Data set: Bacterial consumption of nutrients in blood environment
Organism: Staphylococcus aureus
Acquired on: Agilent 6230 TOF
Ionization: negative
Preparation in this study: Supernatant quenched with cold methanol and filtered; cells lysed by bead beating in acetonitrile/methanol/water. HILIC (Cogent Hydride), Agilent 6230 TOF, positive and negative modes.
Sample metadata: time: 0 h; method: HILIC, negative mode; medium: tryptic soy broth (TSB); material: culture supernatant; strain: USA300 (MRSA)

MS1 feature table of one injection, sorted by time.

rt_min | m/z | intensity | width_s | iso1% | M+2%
3.42 | 538.148 | 1.5e4 | 15 | - | -
3.42 | 700.301 | 9.8e3 | 22 | - | -
3.42 | 513.118 | 9.0e3 | 25 | - | -
3.42 | 615.251 | 8.7e3 | 18 | - | -
3.42 | 401.135 | 6.7e3 | 11 | - | -
3.43 | 709.253 | 1.6e4 | 14 | - | -
3.43 | 457.095 | 1.0e4 | 6 | - | -
3.43 | 655.241 | 1.0e4 | 8 | - | -
3.43 | 707.274 | 9.8e3 | 14 | - | -
3.43 | 819.377 | 7.6e3 | 15 | 49 | -
3.43 | 656.303 | 6.9e3 | 11 | - | -
3.45 | 901.159 | 4.8e4 | 18 | 30 | 13
3.45 | 691.276 | 2.5e4 | 10 | 39 | 22
3.45 | 841.160 | 1.9e4 | 20 | 32 | -
3.45 | 844.428 | 1.3e4 | 13 | - | -
3.45 | 521.177 | 1.1e4 | 14 | 49 | -
3.45 | 681.208 | 7.1e3 | 13 | - | -
3.47 | 580.203 | 1.3e4 | 26 | - | -
3.47 | 582.102 | 1.1e4 | 19 | - | -
3.47 | 617.238 | 8.9e3 | 18 | - | -
3.47 | 480.092 | 8.4e3 | 17 | - | -
3.47 | 845.421 | 8.4e3 | 15 | - | -
3.47 | 1028.272 | 7.4e3 | 14 | 59 | -
3.48 | 840.163 | 1.3e4 | 21 | - | -
3.48 | 739.280 | 7.7e3 | 15 | 44 | -
3.50 | 803.182 | 2.2e4 | 17 | - | -
3.52 | 787.190 | 1.2e4 | 17 | 37 | 51
3.52 | 477.011 | 9.3e3 | 17 | - | -
3.52 | 1134.309 | 6.8e3 | 11 | - | -
3.52 | 1145.801 | 6.6e3 | 10 | - | -
3.53 | 831.386 | 4.1e4 | 23 | 46 | -
3.53 | 571.268 | 3.7e4 | 26 | - | -
3.53 | 1145.298 | 3.0e4 | 13 | 49 | 21
3.53 | 819.200 | 1.2e4 | 14 | 36 | -
3.53 | 214.081 | 1.0e4 | 25 | - | -
3.53 | 650.218 | 8.0e3 | 20 | - | -
3.55 | 445.072 | 5.7e4 | 23 | - | -
3.55 | 741.183 | 4.5e4 | 15 | 29 | 45
3.55 | 523.089 | 2.3e4 | 24 | - | -
3.55 | 581.099 | 1.6e4 | 19 | - | -
